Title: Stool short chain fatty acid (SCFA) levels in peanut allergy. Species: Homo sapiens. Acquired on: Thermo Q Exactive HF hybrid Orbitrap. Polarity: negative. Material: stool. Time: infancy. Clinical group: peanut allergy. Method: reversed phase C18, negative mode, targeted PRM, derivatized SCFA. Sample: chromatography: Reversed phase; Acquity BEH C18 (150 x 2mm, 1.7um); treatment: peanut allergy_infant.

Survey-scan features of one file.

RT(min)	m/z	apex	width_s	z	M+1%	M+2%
6.66	286.9124	5.4e3	9	-	-	-
6.67	211.0460	9.2e3	3	-	-	-
6.67	299.1140	7.1e3	24	-	-	-
6.67	315.0955	6.4e3	3	-	-	-
6.67	281.0102	5.2e3	2	-	-	-
6.68	160.9144	6.5e3	2	-	-	-
6.68	445.1908	5.9e3	3	-	-	-
6.68	217.1079	5.1e3	4	-	-	-
6.69	191.9312	6.5e3	3	-	-	-
6.69	287.1979	5.2e3	1	-	-	-
6.70	266.1148	1.7e4	3	-	-	-
6.70	174.9143	1.5e4	7	-	-	-
6.70	271.1191	8.2e3	24	-	-	-
6.70	298.1567	5.2e3	5	-	-	-
6.70	235.8615	9.3e3	7	-	-	-
6.70	201.1128	6.6e3	41	-	-	-
6.71	432.2370	1.6e4	3	-	-	-
6.71	422.2085	7.6e3	2	-	-	-
6.71	219.8624	5.1e3	10	-	-	-
6.72	167.8359	2.3e4	59	-	-	-
6.72	234.0520	2.0e4	3	-	-	-
6.72	449.2274	1.3e4	3	-	-	-
6.72	386.2317	1.3e4	3	-	-	-
6.72	242.8750	6.3e3	4	-	-	-
6.72	385.2238	5.8e3	2	-	-	-
6.72	163.0393	5.6e3	13	-	-	-
6.72	296.0891	5.5e3	2	-	-	-
6.72	171.8313	8.9e3	14	-	-	-
6.72	364.8781	6.9e3	35	-	-	-
6.72	424.8187	5.6e3	9	-	-	-
6.72	411.8552	5.6e3	18	-	-	-
6.72	220.9237	5.4e3	7	-	-	-
6.72	294.8853	8.2e3	64	-	-	-
6.73	235.9908	9.2e3	5	-	-	-
6.73	241.0692	7.2e3	40	-	-	-
6.73	360.2397	6.7e3	8	-	-	-
6.73	448.2195	6.1e3	2	-	-	-
6.73	488.8292	5.3e3	8	-	-	-
6.73	244.8975	5.2e3	6	-	-	-
6.73	174.9963	1.5e4	5	-	-	-
6.73	225.0016	5.3e3	4	-	-	-
6.75	249.0321	9.2e3	5	-	-	-
6.75	180.9292	8.3e3	11	-	-	-
6.75	238.0469	7.1e3	3	-	-	-
6.75	345.9020	5.9e3	22	-	-	-
6.75	181.9313	5.6e3	33	-	-	-
6.75	169.0863	5.4e3	6	-	-	-
6.75	329.8387	5.3e3	2	-	-	-
6.76	197.0812	7.4e3	22	-	-	-
6.76	440.1905	6.6e3	2	-	-	-
6.76	377.1947	9.1e3	2	-	-	-
6.76	160.9146	8.8e3	7	-	-	-
6.76	358.8614	6.1e3	6	-	-	-
6.76	165.8936	5.9e3	25	-	-	-
6.76	319.8891	5.7e3	1	-	-	-
6.76	387.8760	5.6e3	7	-	-	-
6.76	295.8819	5.4e3	3	-	-	-
6.77	174.9141	1.4e4	12	-	-	-
6.77	235.8615	9.2e3	8	-	-	-
6.77	202.9605	6.0e3	8	-	-	-
6.77	261.8511	9.3e3	64	-	-	-
6.78	315.0910	1.0e4	16	-	-	-
6.78	228.9939	5.4e3	4	-	-	-
6.78	217.1079	5.3e3	3	-	-	-
6.78	243.1237	2.0e4	57	-	-	-
6.78	355.1266	1.6e4	3	-	-	-
6.78	168.8355	5.5e3	9	-	-	-
6.78	200.9401	5.5e3	6	-	-	-
6.79	209.0791	2.6e4	18	-	-	-
6.79	398.8870	5.1e3	10	-	-	-
6.79	328.1073	6.6e3	3	-	-	-
6.79	291.8653	5.2e3	8	-	-	-
6.79	324.0839	7.8e3	3	-	-	-
6.79	390.8747	5.3e3	3	-	-	-
6.80	190.0140	7.8e3	4	-	-	-
6.80	171.0193	5.9e3	4	-	-	-
6.81	282.1289	2.4e4	6	-	-	-
6.81	174.9975	1.2e4	2	-	-	-
6.81	180.8122	6.8e3	35	-	-	-
6.81	212.0198	1.6e4	46	-	-	-
6.81	163.8966	1.5e4	52	-	-	-
6.81	231.0874	1.3e4	14	-	-	-
6.81	345.1246	5.8e3	5	-	-	-
6.81	207.8775	5.3e3	7	-	-	-
6.81	189.8701	5.2e3	4	-	-	-
6.82	327.1275	1.0e4	19	-	-	-
6.82	375.1291	6.0e3	1	-	-	-
6.82	343.1174	1.9e4	3	-	-	-
6.82	243.9561	6.7e3	62	-	-	-
6.82	296.9487	5.5e3	3	-	-	-
6.82	259.1189	5.5e3	2	-	-	-
6.82	469.9134	5.2e3	16	-	-	-
6.83	360.1397	8.3e3	2	-	-	-
6.83	345.1150	7.2e3	3	-	-	-
6.83	201.1128	5.6e3	7	-	-	-
6.84	236.0867	8.4e3	2	-	-	-
6.84	247.0837	8.1e3	2	-	-	-
6.84	204.9663	6.1e3	22	-	-	-
6.84	348.9536	5.4e3	2	-	-	-
6.84	315.0586	5.3e3	2	-	-	-
6.85	165.0297	1.0e4	3	-	-	-
6.85	171.8313	5.4e3	2	-	-	-
6.85	166.0138	7.1e3	5	-	-	-
6.85	189.0763	5.7e3	8	-	-	-
6.86	279.1101	1.5e4	4	-	-	-
6.86	187.9413	7.4e3	62	-	-	-
6.86	403.1740	6.1e3	2	-	-	-
6.86	166.9426	6.0e3	2	-	-	-
6.86	411.8551	5.9e3	4	-	-	-
6.86	345.8645	5.2e3	13	-	-	-
6.87	233.0679	1.9e4	3	-	-	-
6.87	238.8898	5.9e3	1	-	-	-
6.87	279.0737	1.0e4	2	-	-	-
6.87	296.0639	5.1e3	2	-	-	-
6.87	442.8944	1.4e4	65	-	-	-
6.88	200.9191	8.3e3	62	-	-	-
6.89	232.7639	2.1e4	2	-	-	-
6.89	396.8823	8.8e3	11	-	-	-
6.89	242.8749	6.6e3	4	-	-	-
6.90	228.9027	1.7e4	69	-	-	-
6.90	234.7612	1.6e4	2	-	-	-
6.90	174.0013	1.3e4	3	-	-	-
6.90	173.1176	9.3e3	7	-	-	-
6.90	368.8899	2.7e4	234	-	-	-
6.90	293.0306	1.4e4	4	-	-	-
6.90	160.9146	1.2e4	6	-	-	-
6.90	320.0238	3.2e4	5	-	-	-
6.91	252.0748	3.0e4	4	-	-	-
6.91	317.0249	2.4e4	5	-	-	-
6.91	424.0194	2.3e4	4	-	-	-
6.91	480.1273	2.1e4	4	-	-	-
6.91	388.0115	2.0e4	4	-	-	-
6.91	246.9362	1.6e4	3	-	-	-
6.91	321.0316	1.5e4	4	-	-	-
6.91	349.9951	1.4e4	3	-	-	-
6.91	181.0157	1.2e4	6	-	-	-
6.92	275.0938	3.1e4	5	-	-	-
6.92	322.9141	2.3e4	6	-	-	-
6.92	251.1486	1.7e4	3	-	-	-
6.92	213.5317	1.6e4	2	-	-	-
6.92	178.0251	1.3e4	5	-	-	-
6.93	188.1004	2.7e4	6	-	-	-
6.93	349.0792	2.6e4	3	-	-	-
6.93	277.0968	2.4e4	4	-	-	-
6.93	329.1518	1.9e4	4	-	-	-
6.93	313.0292	1.6e4	3	-	-	-
6.93	494.0021	3.0e4	4	-	-	-
6.93	331.0403	3.0e4	4	-	-	-
6.93	389.0248	2.9e4	3	-	-	-
6.93	169.0913	2.2e4	4	-	-	-
6.93	327.0851	2.0e4	3	-	-	-
6.93	295.0284	1.8e4	4	-	-	-
6.93	257.9190	1.8e4	12	-	-	-
6.94	327.9214	3.1e4	12	-	-	-
6.94	482.1280	2.6e4	5	-	-	-
6.94	289.1204	2.6e4	5	-	-	-
6.94	211.0914	2.5e4	4	-	-	-
6.94	339.9661	2.4e4	5	-	-	-
6.94	416.1328	1.9e4	1	-	-	-
6.94	447.1551	1.9e4	1	-	-	-
6.94	436.8774	1.6e4	68	-	-	-
6.94	155.8732	1.5e4	10	-	-	-
6.94	320.8864	1.5e4	4	-	-	-
6.94	301.1204	2.6e4	4	-	-	-
6.94	244.9853	2.5e4	4	-	-	-
6.94	296.0888	2.4e4	2	-	-	-
6.94	305.0009	2.0e4	4	-	-	-
6.94	174.9965	2.0e4	12	-	-	-
6.94	322.0220	1.9e4	3	-	-	-
6.94	298.9435	1.7e4	9	-	-	-
6.95	329.1432	3.1e4	20	-	-	-
6.95	415.9858	2.9e4	5	-	-	-
6.95	251.0068	1.4e4	4	-	-	-
6.95	337.9693	3.1e4	6	-	-	-
6.95	222.9155	2.5e4	25	-	-	-
6.95	174.9140	1.8e4	5	-	-	-
6.95	359.8714	1.5e4	3	-	-	-
6.95	277.8768	1.5e4	3	-	-	-
6.96	211.0972	1.8e4	2	-	-	-
6.96	192.0774	1.6e4	4	-	-	-
6.96	327.9742	1.6e4	65	-	-	-
6.96	159.9811	7.9e3	2	-	-	-
6.96	460.1585	3.1e4	3	-	-	-
6.96	245.0466	2.5e4	3	-	-	-
6.96	218.3207	2.0e4	1	-	-	-
6.97	165.0661	2.8e4	3	-	-	-
6.97	176.8166	2.7e4	2	-	-	-
6.97	306.0404	2.2e4	4	-	-	-
6.97	343.9063	2.0e4	52	-	-	-
6.97	152.0456	1.9e4	4	-	-	-
6.97	314.9926	1.8e4	3	-	-	-
6.97	228.9634	1.7e4	37	-	-	-
6.97	228.9600	1.5e4	66	-	-	-
6.97	309.0417	1.5e4	4	-	-	-
6.97	305.9670	1.4e4	4	-	-	-
6.97	170.9847	1.3e4	3	-	-	-
6.97	376.9041	1.3e4	4	-	-	-
6.97	199.9391	1.2e4	10	-	-	-
6.98	305.9715	2.9e4	5	-	-	-
6.98	342.9667	2.2e4	3	-	-	-
6.98	307.9694	1.7e4	4	-	-	-
6.98	188.9326	1.5e4	2	-	-	-
6.98	154.8976	1.5e4	64	-	-	-
6.98	154.0137	1.4e4	2	-	-	-
6.98	203.2179	1.3e4	2	-	-	-
6.98	182.8994	1.2e4	66	-	-	-
6.98	265.0308	1.2e4	3	-	-	-
6.98	180.9286	1.0e4	4	-	-	-
6.98	196.9215	7.5e3	2	-	-	-
6.98	442.8945	2.0e4	6	-	-	-
6.98	338.1361	1.9e4	4	-	-	-
6.98	433.8715	1.8e4	10	-	-	-
6.98	285.0804	1.4e4	11	-	-	-
6.98	388.8916	1.3e4	2	-	-	-
6.98	294.9853	1.2e4	13	-	-	-
6.98	165.0549	9.2e3	10	-	-	-
6.99	295.0800	2.4e4	29	-	-	-
6.99	308.9589	2.3e4	5	-	-	-
6.99	332.9379	1.5e4	4	-	-	-
6.99	248.9095	1.4e4	26	-	-	-
6.99	277.0637	1.0e4	1	-	-	-
6.99	282.9366	1.0e4	13	-	-	-
6.99	298.1047	2.1e4	4	-	-	-
6.99	172.0972	1.5e4	22	-	-	-
6.99	395.9089	1.3e4	66	-	-	-
6.99	269.1034	1.1e4	11	-	-	-
6.99	290.8737	1.1e4	59	-	-	-
6.99	328.8949	9.8e3	55	-	-	-
6.99	472.0652	9.2e3	2	-	-	-
6.99	190.8879	8.8e3	55	-	-	-
6.99	369.9060	7.7e3	63	-	-	-
7.00	244.9854	1.7e4	37	-	-	-
7.00	255.9219	1.6e4	66	-	-	-
7.00	227.0382	1.2e4	26	-	-	-
7.00	190.9041	1.2e4	7	-	-	-
7.00	222.8857	9.9e3	54	-	-	-
7.00	242.8747	9.2e3	1	-	-	-
7.00	185.0062	8.8e3	64	-	-	-
7.00	179.9021	8.4e3	8	-	-	-
7.00	345.8646	5.7e3	19	-	-	-
7.00	265.8901	1.8e4	65	-	-	-
7.00	316.9062	1.2e4	38	-	-	-
7.00	181.9370	1.2e4	26	-	-	-
7.00	272.8991	1.1e4	64	-	-	-
7.00	307.8563	9.5e3	16	-	-	-
7.00	334.9350	8.3e3	2	-	-	-
7.00	305.9179	7.9e3	63	-	-	-
7.00	351.9013	7.2e3	63	-	-	-
7.00	255.0333	7.2e3	13	-	-	-
7.00	390.8748	6.3e3	5	-	-	-
7.01	246.9364	1.5e4	66	-	-	-
7.01	309.8703	1.2e4	8	-	-	-
7.01	245.1605	1.1e4	50	-	-	-
7.01	282.9498	1.1e4	24	-	-	-
7.01	239.1229	1.0e4	32	-	-	-
7.01	248.8870	8.4e3	12	-	-	-
7.01	187.0138	7.7e3	4	-	-	-
7.01	396.8822	7.0e3	2	-	-	-
7.01	186.9386	6.6e3	4	-	-	-
7.01	243.0875	6.6e3	5	-	-	-
7.01	249.9186	6.3e3	4	-	-	-
7.01	231.0873	1.3e4	17	-	-	-
7.01	317.0621	1.1e4	28	-	-	-
7.01	163.0393	7.0e3	12	-	-	-
7.01	222.9060	6.8e3	51	-	-	-
7.01	291.8748	6.6e3	5	-	-	-
7.01	176.8835	5.4e3	7	-	-	-
7.01	156.0658	5.2e3	9	-	-	-
7.02	309.8798	1.5e4	63	-	-	-
7.02	153.9324	5.3e3	4	-	-	-
7.02	212.0198	1.2e4	12	-	-	-
7.02	298.8875	9.4e3	64	-	-	-
7.02	384.0819	8.4e3	2	-	-	-
7.02	180.9292	8.3e3	10	-	-	-
7.02	259.9095	6.8e3	3	-	-	-
7.02	282.9538	6.5e3	62	-	-	-
7.03	307.8906	1.1e4	65	-	-	-
7.03	222.9107	6.1e3	3	-	-	-
7.03	173.1177	6.0e3	20	-	-	-
7.03	183.1020	8.1e3	27	-	-	-
7.03	201.9319	7.1e3	14	-	-	-
7.03	283.9471	7.0e3	5	-	-	-
7.03	267.8871	5.8e3	3	-	-	-
7.03	230.1114	5.8e3	2	-	-	-
7.04	253.9551	2.0e4	67	-	-	-
7.04	213.0554	1.2e4	3	-	-	-
7.04	273.9186	1.2e4	65	-	-	-
7.04	235.8615	9.1e3	5	-	-	-
7.04	180.8126	8.0e3	3	-	-	-
7.04	160.9819	5.9e3	3	-	-	-
7.04	204.9663	5.8e3	8	-	-	-
7.04	168.9194	5.7e3	1	-	-	-
7.04	157.0862	5.6e3	20	-	-	-
7.04	174.9976	1.1e4	1	-	-	-
7.04	396.8823	5.4e3	11	-	-	-
7.04	207.8775	5.1e3	3	-	-	-
7.05	242.0574	1.0e4	17	-	-	-
7.05	243.9561	6.4e3	59	-	-	-
7.05	273.9235	6.3e3	6	-	-	-
7.05	162.9117	5.4e3	3	-	-	-
7.05	161.8932	5.1e3	4	-	-	-
7.05	209.0790	1.1e4	8	-	-	-
7.05	244.8975	5.8e3	4	-	-	-
7.05	360.8582	5.6e3	4	-	-	-
7.06	429.8600	9.7e3	64	-	-	-
7.06	351.1314	9.5e3	2	-	-	-
7.06	286.9700	9.4e3	63	-	-	-
7.06	285.0514	6.1e3	2	-	-	-
7.06	216.9281	5.5e3	1	-	-	-
7.06	367.1626	9.0e3	3	-	-	-
7.06	384.8849	5.7e3	13	-	-	-
7.07	222.9108	7.2e3	32	-	-	-
7.07	242.8748	6.9e3	5	-	-	-
7.07	189.0763	5.4e3	4	-	-	-
7.07	324.8826	9.9e3	65	-	-	-
7.07	365.8895	7.2e3	4	-	-	-
7.07	230.1114	6.0e3	1	-	-	-
7.07	166.9425	5.8e3	22	-	-	-
7.07	200.9402	5.5e3	4	-	-	-
7.08	398.8870	5.5e3	10	-	-	-
7.08	174.9962	1.5e4	3	-	-	-
7.08	274.9605	9.1e3	64	-	-	-
7.08	156.9149	7.0e3	62	-	-	-
7.08	202.9180	5.6e3	4	-	-	-
7.09	442.1486	1.5e4	3	-	-	-
7.09	392.8701	5.7e3	4	-	-	-
7.09	229.1444	5.2e3	5	-	-	-
7.09	417.9255	5.2e3	6	-	-	-
7.09	171.8312	6.3e3	5	-	-	-
7.10	296.1445	2.0e4	4	-	-	-
7.10	430.9288	5.3e3	10	-	-	-
7.11	291.8839	1.3e4	64	-	-	-
7.11	191.9308	5.4e3	7	-	-	-
7.11	468.8972	5.2e3	3	-	-	-
7.12	265.8511	1.4e4	63	-	-	-
7.12	202.9180	5.3e3	5	-	-	-
7.12	215.0922	8.3e3	48	-	-	-
7.12	287.0447	1.4e4	2	-	-	-
7.12	293.1259	1.3e4	2	-	-	-
7.12	210.9496	7.9e3	61	-	-	-
7.12	219.9499	5.5e3	4	-	-	-
7.12	190.0140	5.2e3	2	-	-	-
7.13	241.0389	8.6e3	2	-	-	-
7.13	170.8701	5.4e3	11	-	-	-
7.13	390.9019	6.4e3	59	-	-	-
7.14	184.8891	5.7e3	11	-	-	-
7.14	314.9243	5.2e3	2	-	-	-
7.15	339.9086	1.1e4	64	-	-	-
7.15	356.8310	7.2e3	22	-	-	-
7.15	293.8851	1.5e4	64	-	-	-
7.15	429.1957	1.0e4	3	-	-	-
7.15	463.8964	6.0e3	60	-	-	-
7.15	335.1504	5.3e3	9	-	-	-
7.15	369.8613	5.2e3	8	-	-	-
7.15	230.1114	5.1e3	7	-	-	-
7.16	174.9978	9.8e3	2	-	-	-
7.16	180.9292	7.9e3	5	-	-	-
7.16	160.9144	7.3e3	3	-	-	-
7.16	235.9922	7.2e3	1	-	-	-
7.16	186.9388	5.7e3	2	-	-	-
7.16	373.9055	5.5e3	3	-	-	-
7.16	249.9188	5.1e3	14	-	-	-
7.16	209.8334	1.4e4	63	-	-	-
7.16	189.8701	5.5e3	11	-	-	-
7.16	171.0193	5.5e3	7	-	-	-
7.16	189.0763	5.1e3	5	-	-	-
7.17	290.9034	7.3e3	63	-	-	-
7.17	204.9020	5.2e3	21	-	-	-
7.17	317.1509	8.5e3	2	-	-	-
7.17	215.9262	7.9e3	62	-	-	-
7.17	283.9471	5.2e3	3	-	-	-
7.18	174.9138	1.4e4	4	-	-	-
7.18	171.8312	6.2e3	7	-	-	-
7.18	187.8882	6.0e3	17	-	-	-
7.19	179.9021	6.0e3	12	-	-	-
7.19	259.9095	5.8e3	2	-	-	-
7.19	351.1314	5.6e3	2	-	-	-
7.19	430.8611	5.3e3	8	-	-	-
7.19	259.1188	5.7e3	2	-	-	-
7.19	468.8970	5.5e3	3	-	-	-
7.19	392.8701	5.3e3	13	-	-	-
7.20	278.0783	7.6e3	2	-	-	-
7.20	242.8748	6.6e3	2	-	-	-
7.20	277.9066	5.2e3	2	-	-	-
7.20	235.9903	9.3e3	4	-	-	-
7.20	369.8612	6.0e3	7	-	-	-
7.20	378.1245	5.2e3	1	-	-	-
7.21	166.9259	8.4e3	60	-	-	-
7.21	255.1239	6.9e3	21	-	-	-
7.21	295.8819	6.4e3	29	-	-	-
7.21	168.8355	5.6e3	12	-	-	-
7.21	243.0874	5.5e3	3	-	-	-
7.22	343.1223	3.1e4	27	-	-	-
7.22	241.8920	2.9e4	67	-	-	-
7.22	180.0408	1.8e4	3	-	-	-
7.22	180.9293	8.7e3	6	-	-	-
7.22	316.8876	7.9e3	26	-	-	-
7.22	171.8309	6.9e3	4	-	-	-
7.22	219.8623	6.1e3	19	-	-	-
7.22	204.9563	6.1e3	15	-	-	-
